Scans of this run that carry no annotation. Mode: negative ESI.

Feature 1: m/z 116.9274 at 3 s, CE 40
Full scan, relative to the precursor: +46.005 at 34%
• (59.013,7)
• (71.013,7)
• (73.028,21)
• (99.925,184)
• (100.925,22)
• (116.928,1000)

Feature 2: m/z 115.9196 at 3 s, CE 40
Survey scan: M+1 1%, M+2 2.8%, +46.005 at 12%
• (72.992,33)
• (73.028,10)
• (74.023,12)
• (99.925,313)
• (100.925,11)
• (100.987,51)
• (115.920,1000)

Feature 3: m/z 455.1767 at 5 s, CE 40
• (51.040,239)
• (63.019,287)
• (78.958,354)
• (87.924,374)
• (103.919,1000)
• (193.860,433)
• (307.856,336)
• (308.900,330)
• (361.405,296)

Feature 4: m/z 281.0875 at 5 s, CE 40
• (59.013,250)
• (87.924,341)
• (103.919,1000)
• (104.927,173)
• (154.960,177)
• (193.860,188)
• (212.878,174)
• (237.222,188)
• (263.205,204)
• (263.774,167)

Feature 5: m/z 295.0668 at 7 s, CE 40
• (87.924,614)
• (103.919,1000)
• (146.883,602)
• (176.857,490)
• (193.860,367)
• (212.879,409)
• (234.865,300)
• (250.894,323)
• (268.851,307)
• (282.831,814)

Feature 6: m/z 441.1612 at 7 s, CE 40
• (92.043,273)
• (92.931,313)
• (99.924,310)
• (103.919,726)
• (139.961,274)
• (175.850,325)
• (193.861,384)
• (282.794,406)
• (283.801,1000)

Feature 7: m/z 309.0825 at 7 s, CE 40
• (87.924,563)
• (102.948,1000)
• (103.919,628)
• (130.888,307)
• (146.938,795)
• (174.878,589)
• (218.868,535)
• (219.105,305)
• (262.857,362)
• (280.868,387)

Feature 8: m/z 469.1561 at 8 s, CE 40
• (87.924,358)
• (103.919,426)
• (130.888,318)
• (174.877,683)
• (218.868,634)
• (220.088,535)
• (220.115,337)
• (262.859,302)
• (280.869,369)
• (322.879,1000)

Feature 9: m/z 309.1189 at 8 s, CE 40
• (87.924,573)
• (102.948,1000)
• (103.919,713)
• (130.888,370)
• (146.938,763)
• (174.878,582)
• (190.927,340)
• (218.868,589)
• (262.858,490)
• (280.869,504)

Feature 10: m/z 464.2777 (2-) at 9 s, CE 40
• (78.958,92)
• (99.925,94)
• (218.691,139)
• (218.718,86)
• (267.233,1000)
• (279.770,94)
• (283.801,292)
• (369.802,78)
• (395.782,84)
• (464.277,424)

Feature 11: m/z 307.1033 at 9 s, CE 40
• (87.924,488)
• (103.919,1000)
• (116.963,132)
• (173.870,155)
• (175.849,264)
• (189.864,136)
• (193.860,378)
• (195.875,164)
• (217.860,266)
• (263.866,179)

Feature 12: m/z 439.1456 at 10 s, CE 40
• (78.958,205)
• (87.924,256)
• (99.925,231)
• (103.919,398)
• (175.848,175)
• (218.190,721)
• (218.217,428)
• (263.775,392)
• (283.801,1000)
• (293.876,231)

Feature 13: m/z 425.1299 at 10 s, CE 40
• (87.924,771)
• (103.919,579)
• (146.883,1000)
• (174.877,464)
• (176.857,478)
• (190.873,716)
• (278.853,723)
• (283.801,551)
• (308.809,741)
• (352.798,648)

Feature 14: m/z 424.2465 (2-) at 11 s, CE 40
• (87.924,413)
• (103.919,469)
• (146.883,719)
• (190.873,596)
• (193.860,407)
• (227.201,1000)
• (278.853,579)
• (283.801,511)
• (308.809,418)
• (352.800,453)

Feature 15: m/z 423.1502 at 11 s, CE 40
• (87.924,566)
• (99.925,770)
• (103.919,700)
• (115.919,397)
• (193.860,381)
• (263.775,373)
• (276.857,434)
• (279.770,429)
• (283.801,1000)
• (306.814,465)

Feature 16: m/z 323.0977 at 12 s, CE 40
• (87.924,283)
• (102.948,354)
• (103.919,497)
• (130.888,626)
• (146.937,328)
• (174.878,1000)
• (218.868,641)
• (250.894,330)
• (262.858,548)
• (280.868,464)

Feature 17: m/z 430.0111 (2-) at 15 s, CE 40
• (73.801,52)
• (78.958,1000)
• (99.925,56)
• (103.919,58)
• (168.151,48)
• (218.137,151)
• (218.165,350)
• (303.453,56)
• (361.775,57)
• (565.193,54)

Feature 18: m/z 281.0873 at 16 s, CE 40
• (59.013,223)
• (87.924,606)
• (89.924,206)
• (103.919,1000)
• (130.888,272)
• (175.849,199)
• (193.860,231)
• (197.874,284)
• (218.868,262)
• (263.774,454)

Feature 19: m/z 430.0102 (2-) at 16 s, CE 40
• (78.958,1000)
• (99.924,49)
• (134.046,48)
• (175.849,37)
• (218.628,98)
• (224.727,54)
• (230.852,59)
• (359.783,38)
• (479.948,40)
• (781.067,70)

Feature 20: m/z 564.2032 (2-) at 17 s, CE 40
• (78.958,869)
• (196.037,145)
• (211.941,74)
• (267.233,119)
• (267.967,74)
• (281.946,97)
• (285.978,164)
• (520.212,336)
• (536.209,85)
• (564.203,1000)

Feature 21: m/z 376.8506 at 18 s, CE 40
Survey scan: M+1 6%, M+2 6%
• (59.896,110)
• (61.005,104)
• (79.018,133)
• (97.106,115)
• (163.880,112)
• (218.862,1000)
• (225.182,114)
• (227.061,129)

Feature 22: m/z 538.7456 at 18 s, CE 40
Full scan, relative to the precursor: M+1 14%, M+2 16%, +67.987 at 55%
• (80.037,642)
• (118.146,793)
• (281.870,1000)
• (328.136,667)

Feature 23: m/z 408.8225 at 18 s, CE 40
• (64.705,386)
• (68.628,431)
• (83.298,419)
• (223.996,1000)
• (238.380,489)

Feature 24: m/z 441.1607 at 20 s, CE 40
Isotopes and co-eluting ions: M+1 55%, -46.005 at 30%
• (59.728,264)
• (66.384,355)
• (71.166,330)
• (102.618,288)
• (138.598,303)
• (170.960,310)
• (221.157,1000)
• (303.462,350)
• (404.056,369)

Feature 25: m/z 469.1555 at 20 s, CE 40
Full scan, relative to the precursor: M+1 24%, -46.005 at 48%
• (220.048,1000)
• (271.266,180)
• (441.709,186)
• (451.165,193)

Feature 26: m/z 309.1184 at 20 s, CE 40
• (69.891,776)
• (83.051,792)
• (160.141,861)
• (200.830,836)
• (220.024,1000)
• (270.313,841)

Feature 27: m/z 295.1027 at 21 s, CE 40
• (53.002,913)
• (164.195,930)
• (208.764,1000)

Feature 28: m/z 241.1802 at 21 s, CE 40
• (186.871,119)
• (241.181,1000)

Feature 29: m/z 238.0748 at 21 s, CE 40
• (74.989,172)
• (195.139,131)
• (216.163,132)
• (220.977,292)
• (221.002,334)
• (223.028,1000)

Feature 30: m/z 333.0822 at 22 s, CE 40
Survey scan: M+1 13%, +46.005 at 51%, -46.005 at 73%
• (74.912,341)
• (90.989,325)
• (127.002,494)
• (223.746,1000)

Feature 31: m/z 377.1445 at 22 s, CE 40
• (79.018,1000)
• (98.953,366)
• (180.956,380)
• (297.895,416)
• (350.845,355)

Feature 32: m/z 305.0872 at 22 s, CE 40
• (50.970,381)
• (51.013,340)
• (99.007,1000)
• (220.085,495)
• (293.867,389)

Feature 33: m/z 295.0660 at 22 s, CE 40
• (219.831,1000)

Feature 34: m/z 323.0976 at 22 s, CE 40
• (51.259,266)
• (51.757,313)
• (52.112,239)
• (124.783,264)
• (131.413,286)
• (135.512,248)
• (221.419,1000)

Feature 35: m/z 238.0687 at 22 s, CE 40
• (71.013,95)
• (71.093,100)
• (98.000,98)
• (113.023,1000)
• (173.044,107)
• (223.026,150)
• (223.929,126)
• (223.950,148)

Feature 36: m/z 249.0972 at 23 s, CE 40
• (81.034,883)
• (93.033,1000)

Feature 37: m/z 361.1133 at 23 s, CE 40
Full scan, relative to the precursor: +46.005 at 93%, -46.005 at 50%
• (103.541,447)
• (112.790,406)
• (172.288,449)
• (222.153,1000)
• (222.178,764)

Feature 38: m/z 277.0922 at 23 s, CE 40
• (53.926,261)
• (86.000,292)
• (135.819,292)
• (190.008,259)
• (220.224,1000)
• (220.250,457)
• (277.088,377)

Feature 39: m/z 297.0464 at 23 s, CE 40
• (52.937,217)
• (74.109,236)
• (149.009,822)
• (162.115,234)
• (264.984,438)
• (297.048,1000)

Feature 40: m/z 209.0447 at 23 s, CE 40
• (69.886,633)
• (108.108,707)
• (184.994,678)
• (209.044,1000)

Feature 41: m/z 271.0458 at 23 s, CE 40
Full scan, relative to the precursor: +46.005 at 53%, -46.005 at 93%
• (73.934,118)
• (75.096,103)
• (79.982,103)
• (98.054,120)
• (219.130,1000)

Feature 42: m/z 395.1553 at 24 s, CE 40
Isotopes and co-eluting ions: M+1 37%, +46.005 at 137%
• (199.212,164)
• (218.682,1000)
• (218.709,331)
• (224.174,150)
• (303.450,173)

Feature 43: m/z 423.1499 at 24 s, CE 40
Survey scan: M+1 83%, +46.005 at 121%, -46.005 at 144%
• (50.933,843)
• (51.958,820)
• (97.045,770)
• (114.860,956)
• (268.097,995)
• (341.240,923)
• (370.085,1000)
• (420.849,958)

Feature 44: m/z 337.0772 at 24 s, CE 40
• (61.695,444)
• (86.851,430)
• (87.008,1000)
• (188.598,443)
• (219.628,770)
• (224.727,627)
• (282.810,511)

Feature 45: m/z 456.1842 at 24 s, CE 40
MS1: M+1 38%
• (77.715,222)
• (78.087,227)
• (103.473,228)
• (218.988,791)
• (219.015,1000)

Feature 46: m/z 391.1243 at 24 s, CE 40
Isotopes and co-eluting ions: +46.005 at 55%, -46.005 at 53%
• (54.943,222)
• (168.434,233)
• (219.281,1000)
• (280.795,180)
• (299.643,227)

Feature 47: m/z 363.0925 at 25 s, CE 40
• (60.018,165)
• (79.018,237)
• (127.854,161)
• (218.804,375)
• (218.830,1000)

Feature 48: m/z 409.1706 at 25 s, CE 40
• (82.047,220)
• (90.598,251)
• (162.210,226)
• (171.571,228)
• (220.364,1000)

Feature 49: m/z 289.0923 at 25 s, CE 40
• (60.081,908)
• (60.962,914)
• (100.883,927)
• (169.152,1000)

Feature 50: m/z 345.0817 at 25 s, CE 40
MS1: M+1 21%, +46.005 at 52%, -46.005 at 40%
• (57.231,231)
• (59.735,214)
• (62.847,224)
• (175.533,237)
• (186.583,283)
• (219.708,1000)
• (219.734,724)

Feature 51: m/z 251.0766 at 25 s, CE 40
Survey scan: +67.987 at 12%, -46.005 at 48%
• (113.023,1000)

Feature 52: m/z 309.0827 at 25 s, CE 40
• (69.990,298)
• (132.124,312)
• (219.879,1000)
• (219.905,915)

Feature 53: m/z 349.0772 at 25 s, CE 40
• (98.014,248)
• (128.828,248)
• (161.166,259)
• (183.059,258)
• (221.105,441)
• (221.131,1000)

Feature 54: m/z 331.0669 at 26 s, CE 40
• (128.829,351)
• (221.023,1000)
• (221.049,753)
• (267.728,378)

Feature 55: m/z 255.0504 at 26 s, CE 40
• (94.944,972)
• (198.177,1000)

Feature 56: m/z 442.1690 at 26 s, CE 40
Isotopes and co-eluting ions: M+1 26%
• (72.057,665)
• (80.994,683)
• (190.083,688)
• (265.891,856)
• (271.156,1000)
• (271.194,627)
• (305.846,721)
• (391.711,784)

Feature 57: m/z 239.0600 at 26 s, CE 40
• (65.081,80)
• (94.038,87)
• (132.955,90)
• (220.254,544)
• (223.028,1000)

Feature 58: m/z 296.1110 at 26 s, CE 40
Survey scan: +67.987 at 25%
• (147.586,155)
• (149.009,176)
• (176.458,153)
• (219.489,349)
• (219.515,1000)

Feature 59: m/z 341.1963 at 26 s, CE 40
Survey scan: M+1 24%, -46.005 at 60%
• (54.995,300)
• (57.744,315)
• (90.304,350)
• (127.431,300)
• (129.375,361)
• (130.260,328)
• (224.724,596)
• (267.124,434)
• (341.196,1000)

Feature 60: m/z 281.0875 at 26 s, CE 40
• (95.958,184)
• (117.926,152)
• (180.964,174)
• (219.184,1000)
• (263.800,150)

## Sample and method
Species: Edwardsiella tarda
MS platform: Agilent 6470A
Preparation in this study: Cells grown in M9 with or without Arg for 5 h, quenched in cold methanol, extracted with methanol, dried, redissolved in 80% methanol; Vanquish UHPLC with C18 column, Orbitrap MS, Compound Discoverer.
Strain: ATCC 15947
Medium: M9 minimal medium
Time: 5 h
Material: Bacterial cells
Treatment: control (no arginine)
Project: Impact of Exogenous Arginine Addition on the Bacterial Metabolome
